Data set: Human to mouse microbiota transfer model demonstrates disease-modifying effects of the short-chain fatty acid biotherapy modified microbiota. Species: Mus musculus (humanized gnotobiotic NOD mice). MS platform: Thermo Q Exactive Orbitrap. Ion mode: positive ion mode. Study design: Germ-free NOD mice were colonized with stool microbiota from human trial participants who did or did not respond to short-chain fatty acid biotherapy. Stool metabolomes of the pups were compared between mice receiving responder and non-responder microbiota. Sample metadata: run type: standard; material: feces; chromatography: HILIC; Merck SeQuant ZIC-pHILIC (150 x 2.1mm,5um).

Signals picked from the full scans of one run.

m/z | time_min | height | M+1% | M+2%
164.093 | 2.69 | 9.3e4 | - | -
144.076 | 2.69 | 9.2e4 | - | -
195.088 | 2.69 | 9.0e4 | - | -
227.152 | 2.69 | 8.8e4 | - | -
340.341 | 2.72 | 1.1e5 | - | -
122.547 | 2.77 | 8.9e4 | - | -
103.087 | 2.78 | 3.3e5 | - | -
137.082 | 2.78 | 1.0e5 | - | -
340.191 | 2.91 | 1.2e5 | - | -
340.315 | 2.96 | 1.1e5 | - | -
776.232 | 3.14 | 1.9e5 | 67 | 59
850.252 | 3.14 | 1.5e5 | - | -
924.270 | 3.14 | 1.0e5 | 87 | 69
100.112 | 3.16 | 1.4e5 | - | -
851.252 | 3.16 | 1.4e5 | - | -
702.213 | 3.17 | 2.1e5 | 61 | 53
536.166 | 3.19 | 3.5e5 | - | -
628.195 | 3.19 | 2.3e5 | 57 | 46
556.175 | 3.19 | 1.5e5 | - | -
554.176 | 3.21 | 3.5e5 | - | -
538.165 | 3.21 | 1.4e5 | - | -
466.142 | 3.21 | 1.3e5 | - | -
610.185 | 3.21 | 1.2e5 | 54 | 52
852.249 | 3.21 | 1.1e5 | 52 | -
447.347 | 3.22 | 1.5e5 | - | -
340.327 | 3.22 | 1.1e5 | - | -
663.455 | 3.22 | 8.8e4 | - | -
419.316 | 3.24 | 2.1e5 | - | -
537.167 | 3.24 | 1.7e5 | - | -
416.267 | 3.24 | 1.6e5 | - | -
448.119 | 3.25 | 1.3e5 | - | -
158.097 | 3.25 | 1.1e5 | - | -
429.090 | 3.27 | 9.6e4 | - | -
555.177 | 3.29 | 2.1e5 | - | -
403.233 | 3.30 | 1.8e5 | 43 | -
504.322 | 3.30 | 1.6e5 | - | -
351.119 | 3.30 | 1.1e5 | - | -
548.348 | 3.30 | 8.7e4 | - | -
468.390 | 3.32 | 1.2e5 | - | -
453.278 | 3.32 | 1.1e5 | - | -
371.317 | 3.32 | 9.7e4 | - | -
227.152 | 3.32 | 8.8e4 | - | -
331.321 | 3.33 | 4.3e5 | - | -
408.137 | 3.33 | 3.2e5 | - | -
311.126 | 3.33 | 1.7e5 | - | -
390.338 | 3.33 | 1.6e5 | - | -
366.373 | 3.33 | 1.4e5 | - | -
402.286 | 3.33 | 1.3e5 | - | -
250.087 | 3.35 | 3.0e5 | - | -
149.045 | 3.35 | 1.9e5 | - | -
85.101 | 3.35 | 1.4e5 | - | -
436.400 | 3.35 | 1.3e5 | - | -
387.269 | 3.35 | 1.0e5 | - | -
337.348 | 3.35 | 9.2e4 | - | -
408.369 | 3.36 | 2.1e5 | - | -
526.431 | 3.36 | 1.1e5 | - | -
340.349 | 3.38 | 2.7e5 | - | -
309.315 | 3.38 | 2.6e5 | - | -
484.255 | 3.38 | 2.4e5 | - | -
414.322 | 3.38 | 2.0e5 | - | -
460.294 | 3.38 | 1.9e5 | - | -
300.290 | 3.38 | 1.7e5 | - | -
314.270 | 3.38 | 1.4e5 | - | -
142.117 | 3.38 | 1.2e5 | - | -
308.230 | 3.38 | 1.2e5 | - | -
314.306 | 3.38 | 9.3e4 | - | -
448.256 | 3.38 | 8.7e4 | - | -
355.369 | 3.40 | 3.3e5 | - | -
392.288 | 3.40 | 2.3e5 | - | -
373.100 | 3.40 | 2.1e5 | - | -
359.238 | 3.40 | 2.1e5 | - | -
287.222 | 3.40 | 2.1e5 | - | -
355.070 | 3.40 | 2.0e5 | - | -
311.295 | 3.40 | 1.3e5 | - | -
410.219 | 3.40 | 9.5e4 | - | -
190.072 | 3.41 | 2.2e5 | - | -
482.406 | 3.41 | 1.8e5 | - | -
85.101 | 3.41 | 1.5e5 | - | -
374.256 | 3.41 | 1.4e5 | - | -
391.341 | 3.41 | 1.1e5 | - | -
407.139 | 3.43 | 4.8e5 | - | -
333.300 | 3.43 | 3.2e5 | - | -
394.244 | 3.43 | 2.3e5 | - | -
122.072 | 3.43 | 2.2e5 | - | -
300.063 | 3.43 | 1.7e5 | - | -
431.247 | 3.43 | 1.7e5 | - | -
373.253 | 3.43 | 1.6e5 | - | -
340.191 | 3.43 | 1.3e5 | - | -
509.297 | 3.43 | 1.0e5 | - | -
284.295 | 3.44 | 3.5e5 | - | -
316.285 | 3.44 | 3.3e5 | - | -
281.249 | 3.44 | 3.0e5 | - | -
320.260 | 3.44 | 2.9e5 | - | -
317.306 | 3.44 | 1.4e5 | - | -
372.171 | 3.44 | 1.3e5 | - | -
424.364 | 3.44 | 1.2e5 | - | -
314.241 | 3.44 | 1.2e5 | - | -
409.238 | 3.44 | 1.2e5 | - | -
193.134 | 3.44 | 1.0e5 | - | -
322.275 | 3.46 | 4.3e5 | - | -
348.347 | 3.46 | 3.6e5 | - | -
283.264 | 3.46 | 3.2e5 | - | -
377.150 | 3.46 | 2.3e5 | - | -
335.118 | 3.46 | 2.2e5 | - | -
468.244 | 3.46 | 2.2e5 | - | -
285.243 | 3.46 | 1.8e5 | - | -
458.348 | 3.46 | 1.7e5 | - | -
232.076 | 3.46 | 1.7e5 | - | -
261.121 | 3.46 | 1.5e5 | - | -
325.272 | 3.46 | 1.5e5 | - | -
363.215 | 3.46 | 1.4e5 | - | -
323.331 | 3.46 | 1.2e5 | - | -
377.194 | 3.46 | 9.5e4 | - | -
702.496 | 3.46 | 9.4e4 | - | -
299.062 | 3.47 | 5.8e5 | - | -
430.244 | 3.47 | 4.8e5 | - | -
318.229 | 3.47 | 4.5e5 | - | -
409.216 | 3.47 | 3.2e5 | - | -
269.248 | 3.47 | 3.0e5 | - | -
379.361 | 3.47 | 2.6e5 | - | -
319.188 | 3.47 | 2.5e5 | - | -
285.279 | 3.47 | 2.0e5 | - | -
438.269 | 3.47 | 1.6e5 | - | -
347.220 | 3.47 | 1.5e5 | - | -
324.075 | 3.47 | 1.4e5 | - | -
334.311 | 3.47 | 1.2e5 | - | -
362.212 | 3.47 | 1.2e5 | - | -
362.254 | 3.47 | 1.2e5 | - | -
332.325 | 3.47 | 1.1e5 | - | -
271.227 | 3.49 | 5.1e5 | - | -
281.051 | 3.49 | 5.0e5 | 23 | -
304.249 | 3.49 | 4.5e5 | - | -
472.188 | 3.49 | 2.5e5 | - | -
167.055 | 3.49 | 2.2e5 | - | -
293.210 | 3.49 | 2.1e5 | - | -
278.184 | 3.49 | 1.7e5 | - | -
372.228 | 3.49 | 1.5e5 | - | -
341.231 | 3.49 | 1.4e5 | - | -
315.175 | 3.49 | 1.2e5 | - | -
281.284 | 3.51 | 5.1e5 | - | -
311.165 | 3.51 | 3.6e5 | - | -
271.263 | 3.51 | 3.2e5 | - | -
354.337 | 3.51 | 2.9e5 | - | -
85.101 | 3.51 | 2.7e5 | - | -
367.239 | 3.51 | 2.6e5 | - | -
394.353 | 3.51 | 2.4e5 | - | -
305.249 | 3.51 | 2.4e5 | - | -
346.259 | 3.51 | 2.3e5 | - | -
420.333 | 3.51 | 2.2e5 | - | -
250.055 | 3.51 | 1.7e5 | - | -
326.270 | 3.51 | 1.7e5 | - | -
679.572 | 3.51 | 9.6e4 | - | -
365.346 | 3.52 | 3.7e5 | - | -
227.237 | 3.52 | 3.0e5 | - | -
263.237 | 3.52 | 2.8e5 | - | -
373.155 | 3.52 | 2.1e5 | - | -
345.222 | 3.52 | 2.1e5 | - | -
422.385 | 3.52 | 2.0e5 | - | -
301.142 | 3.52 | 2.0e5 | - | -
370.296 | 3.52 | 1.9e5 | - | -
287.238 | 3.52 | 1.8e5 | - | -
272.222 | 3.52 | 1.8e5 | - | -
348.319 | 3.52 | 1.8e5 | - | -
502.375 | 3.52 | 1.5e5 | - | -
546.402 | 3.52 | 1.5e5 | - | -
350.306 | 3.52 | 1.4e5 | - | -
409.138 | 3.52 | 1.4e5 | - | -
331.205 | 3.52 | 1.2e5 | - | -
457.238 | 3.52 | 1.0e5 | - | -
255.232 | 3.54 | 3.7e5 | - | -
322.295 | 3.54 | 2.8e5 | - | -
438.379 | 3.54 | 2.5e5 | - | -
343.154 | 3.54 | 2.3e5 | - | -
319.285 | 3.54 | 2.3e5 | - | -
380.338 | 3.54 | 1.7e5 | - | -
169.195 | 3.54 | 1.6e5 | - | -
234.186 | 3.54 | 1.4e5 | - | -
261.222 | 3.54 | 1.1e5 | - | -
161.097 | 3.55 | 5.3e5 | - | -
351.200 | 3.55 | 3.3e5 | - | -
301.201 | 3.55 | 3.0e5 | - | -
264.091 | 3.55 | 2.9e5 | - | -
317.191 | 3.55 | 2.3e5 | - | -
362.334 | 3.55 | 2.1e5 | - | -
334.223 | 3.55 | 1.7e5 | - | -
165.055 | 3.55 | 1.7e5 | - | -
381.241 | 3.55 | 1.6e5 | - | -
336.309 | 3.57 | 5.3e5 | - | -
253.217 | 3.57 | 5.1e5 | - | -
256.264 | 3.57 | 5.1e5 | - | -
352.303 | 3.57 | 4.6e5 | - | -
267.269 | 3.57 | 3.7e5 | - | -
397.217 | 3.57 | 3.4e5 | - | -
369.232 | 3.57 | 3.4e5 | - | -
203.107 | 3.57 | 2.8e5 | - | -
441.209 | 3.57 | 2.2e5 | - | -
360.181 | 3.57 | 2.2e5 | - | -
295.300 | 3.57 | 2.1e5 | - | -
370.126 | 3.57 | 2.0e5 | - | -
293.175 | 3.57 | 2.0e5 | - | -
